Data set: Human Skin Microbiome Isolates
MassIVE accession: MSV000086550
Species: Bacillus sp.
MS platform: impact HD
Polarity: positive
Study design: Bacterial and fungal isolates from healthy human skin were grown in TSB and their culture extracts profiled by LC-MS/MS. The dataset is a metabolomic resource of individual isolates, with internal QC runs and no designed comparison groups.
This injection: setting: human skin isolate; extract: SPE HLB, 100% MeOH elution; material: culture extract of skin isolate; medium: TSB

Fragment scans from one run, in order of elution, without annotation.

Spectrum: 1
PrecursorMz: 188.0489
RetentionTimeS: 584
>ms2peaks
70.0293[5.7]; 84.0468[10.0]; 85.0053[5.6];
86.0630[2.2]; 91.0221[20.3]; 98.0281[2.1];
98.9438[5.7]; 102.9915[2.7]; 111.9993[11.2];
112.9618[4.3]; 115.0250[48.1]; 116.0321[9.6];
117.0293[19.7]; 118.0363[100.0]; 119.0406[5.1];
121.0057[10.7]; 127.0275[2.3]; 128.0241[2.2];
130.0366[2.1]; 130.0590[2.6]; 130.9755[4.6];
132.0544[2.4]; 140.0158[3.0]; 141.0324[4.0];
141.0771[2.3]; 142.0394[28.6]; 143.0472[76.3];
144.0534[24.4]; 146.0353[22.5]; 147.0378[3.1];
155.0356[3.4]; 169.0727[2.2]; 170.0395[5.2]

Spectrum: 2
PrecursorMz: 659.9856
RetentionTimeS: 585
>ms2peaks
70.0291[29.0]; 86.0261[27.8]; 116.0418[25.2];
120.0513[24.2]; 127.0588[44.0]; 129.0753[27.1];
147.0873[24.9]; 155.0570[77.5]; 169.0737[17.0];
171.0533[56.6]; 175.0965[23.8]; 183.1278[76.4];
185.0704[16.4]; 186.1017[17.9]; 187.0503[19.8];
187.0866[29.9]; 189.0666[100.0]; 203.0834[25.1];
211.1250[24.9]; 226.1010[21.6]; 242.0992[20.4];
244.1128[99.3]; 245.1166[23.2]; 268.1151[23.0];
268.1536[18.5]; 270.1295[19.6]; 283.1275[17.2];
286.1274[27.7]; 301.1358[17.2]; 472.2157[28.8];
474.2007[37.6]; 657.2701[43.8]; 657.3236[47.4];
657.8069[22.7]; 658.2977[58.4]; 658.3191[62.4]

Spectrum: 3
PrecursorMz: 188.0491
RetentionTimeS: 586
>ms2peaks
70.0285[4.1]; 84.0471[5.3]; 85.0066[5.3];
86.0288[2.6]; 91.0220[20.7]; 98.0290[3.3];
98.9443[4.2]; 102.9915[4.1]; 103.0234[2.3];
111.9981[12.4]; 112.9615[4.4]; 115.0255[41.1];
116.0309[11.5]; 116.9596[2.5]; 117.0327[14.3];
118.0364[100.0]; 119.0393[3.6]; 121.0051[12.9];
128.0239[2.1]; 130.9744[2.4]; 133.0056[2.7];
134.9690[2.5]; 140.0204[5.3]; 141.0745[3.3];
142.0395[28.8]; 143.0468[80.6]; 144.0230[2.6];
144.0547[17.2]; 146.0343[22.1]; 147.0380[4.4];
148.9878[3.4]; 155.0577[2.2]; 162.0356[2.8];
166.9980[2.2]; 170.0360[11.3]

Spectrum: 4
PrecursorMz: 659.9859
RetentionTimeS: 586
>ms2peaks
70.0300[28.7]; 86.0275[22.3]; 86.0641[24.4];
116.0416[23.8]; 120.0514[25.1]; 127.0582[33.4];
129.0755[35.7]; 130.0580[16.4]; 143.0560[18.6];
147.0886[28.6]; 155.0572[64.8]; 169.0746[18.1];
171.0546[60.9]; 173.0680[16.8]; 175.0959[33.3];
183.1281[69.1]; 185.0709[17.2]; 187.0517[15.9];
187.0849[18.4]; 189.0658[100.0]; 203.0838[23.5];
211.1243[30.6]; 226.1015[35.0]; 242.0979[17.7];
244.1130[87.9]; 245.1104[19.9]; 268.1150[19.3];
286.1265[22.2]; 415.1793[15.8]; 472.2075[16.0];
474.1990[24.9]; 656.3220[15.9]; 656.8064[19.8];
657.3163[62.6]; 657.8236[19.9]; 658.2932[61.5]

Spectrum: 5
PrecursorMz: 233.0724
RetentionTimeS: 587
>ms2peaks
70.0290[8.6]; 81.0107[4.6]; 82.0187[5.8];
83.0266[6.7]; 84.0474[6.6]; 92.9877[3.6];
93.0127[7.0]; 95.0277[3.0]; 107.0195[7.4];
110.0415[100.0]; 111.0261[3.7]; 111.0455[2.8];
111.9990[6.7]; 114.9931[4.5]; 118.9878[2.8];
121.0075[4.6]; 130.0583[2.5]; 130.9766[2.6];
133.0080[7.3]; 136.0484[5.0]; 137.0020[5.2];
137.0450[3.9]; 140.0429[6.3]; 146.0360[8.5];
148.9867[2.4]; 149.0220[2.5]; 149.0455[4.8];
154.0490[7.1]; 162.0800[19.0]; 166.0384[5.3];
169.0751[3.4]; 173.0706[2.9]; 175.0222[13.7];
207.1040[5.8]; 217.0923[3.7]; 218.0711[2.8]

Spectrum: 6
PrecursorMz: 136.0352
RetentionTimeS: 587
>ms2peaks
70.0297[2.6]; 91.0205[6.8]; 91.9922[23.4];
94.0086[6.8]; 107.0199[2.9]; 109.0220[6.1];
119.0071[100.0]; 120.0103[6.0]; 136.0353[42.4]

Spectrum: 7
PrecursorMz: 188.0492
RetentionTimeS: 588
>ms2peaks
70.0306[2.9]; 84.0471[10.7]; 84.9817[2.2];
85.0067[3.8]; 86.0259[4.0]; 86.0633[2.1];
91.0224[24.9]; 92.9895[2.5]; 98.0285[2.9];
98.9444[5.5]; 102.9921[7.0]; 103.0217[3.3];
111.9983[24.0]; 112.9620[5.2]; 115.0252[50.0];
116.0295[5.8]; 117.0293[23.2]; 118.0364[100.0];
119.0413[5.3]; 121.0060[9.5]; 127.0262[3.4];
128.0233[3.0]; 130.9752[5.5]; 133.0088[3.7];
140.0182[5.8]; 141.0320[2.6]; 142.0400[28.1];
143.0477[72.1]; 144.0548[22.2]; 145.0544[2.6];
146.0347[20.9]; 148.9895[5.2]; 169.0726[3.4];
170.0365[5.6]

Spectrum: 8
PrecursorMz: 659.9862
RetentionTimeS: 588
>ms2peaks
70.0290[33.0]; 86.0272[21.2]; 115.0580[16.0];
116.0422[23.6]; 120.0525[20.3]; 127.0600[32.2];
129.0757[23.8]; 130.0592[17.2]; 143.0572[15.8];
147.0876[21.4]; 155.0582[58.6]; 169.0736[15.4];
171.0542[57.1]; 173.0708[17.3]; 175.0949[39.8];
183.1282[56.5]; 186.1019[15.1]; 187.0508[16.3];
187.0860[22.7]; 189.0662[100.0]; 203.0834[23.4];
211.1263[21.6]; 226.1004[48.1]; 242.0979[25.2];
244.1133[71.3]; 245.1126[16.2]; 268.1146[20.4];
286.1243[26.6]; 320.1166[14.6]; 325.1417[16.0];
472.2131[22.7]; 474.1951[15.2]; 657.2588[20.6];
657.3296[46.6]; 657.8110[16.8]; 658.3084[47.9]

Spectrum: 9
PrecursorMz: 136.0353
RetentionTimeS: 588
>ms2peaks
66.9929[2.2]; 82.0077[2.2]; 91.9922[19.7];
94.0075[5.9]; 107.0178[2.3]; 109.0214[5.6];
119.0067[100.0]; 120.0097[12.4]; 136.0353[31.6]

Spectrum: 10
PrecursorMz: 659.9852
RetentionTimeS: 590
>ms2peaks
70.0291[19.7]; 86.0279[13.5]; 86.0632[13.2];
115.0578[15.8]; 116.0416[19.7]; 120.0522[15.2];
127.0589[35.2]; 129.0744[25.8]; 143.0555[15.7];
147.0856[13.4]; 155.0568[46.8]; 156.0565[13.3];
169.1112[14.7]; 171.0544[49.0]; 173.0697[15.3];
175.0964[24.8]; 183.1280[44.2]; 187.0522[16.4];
187.0864[26.9]; 189.0658[100.0]; 203.0839[20.5];
211.1244[18.3]; 226.0996[32.3]; 242.0972[24.7];
244.1129[60.6]; 247.0961[14.1]; 268.1156[14.6];
268.1508[14.6]; 286.1264[20.9]; 300.1052[13.1];
415.1795[16.4]; 472.2159[13.1]; 474.1935[17.6];
657.3172[23.7]; 657.8174[14.3]; 658.3141[30.6]

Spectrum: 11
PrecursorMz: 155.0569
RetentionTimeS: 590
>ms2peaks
68.0147[5.9]; 70.0294[65.7]; 74.9753[15.0];
81.0104[11.6]; 82.0307[32.0]; 82.9469[15.7];
83.0272[44.8]; 83.9820[28.7]; 84.0278[4.2];
85.0060[16.1]; 86.9437[4.0]; 89.9825[4.6];
92.9881[100.0]; 93.0130[43.1]; 95.0290[14.0];
98.9448[6.6]; 98.9883[10.2]; 99.0625[6.2];
101.9958[8.0]; 110.0427[82.9]; 111.0281[5.5];
111.9990[28.2]; 112.9620[16.8]; 114.0168[5.0];
121.0097[4.8]; 127.0583[23.0]; 128.0603[5.0];
130.9752[17.7]; 148.9865[13.0]; 155.0567[61.1]

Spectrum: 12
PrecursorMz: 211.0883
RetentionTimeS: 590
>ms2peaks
68.0132[11.3]; 70.0294[48.1]; 81.0100[4.8];
84.0116[5.4]; 84.0465[8.6]; 85.0073[5.5];
86.0267[39.8]; 95.0290[5.6]; 96.0120[6.2];
98.0287[100.0]; 98.9442[4.7]; 99.0337[5.1];
110.0421[17.6]; 113.0050[5.6]; 114.0258[74.5];
114.0630[8.1]; 118.0332[4.8]; 123.0630[8.3];
125.0422[60.1]; 126.0459[6.9]; 127.0592[15.6];
130.9739[9.3]; 134.0298[4.7]; 136.0625[6.3];
138.1017[12.1]; 141.0382[7.7]; 146.0360[5.4];
153.0423[4.7]; 154.0479[22.4]; 155.0567[38.3];
165.0792[40.9]; 167.0954[17.7]; 193.0771[9.8];
195.0551[7.2]; 195.0924[20.1]; 211.0892[90.0]
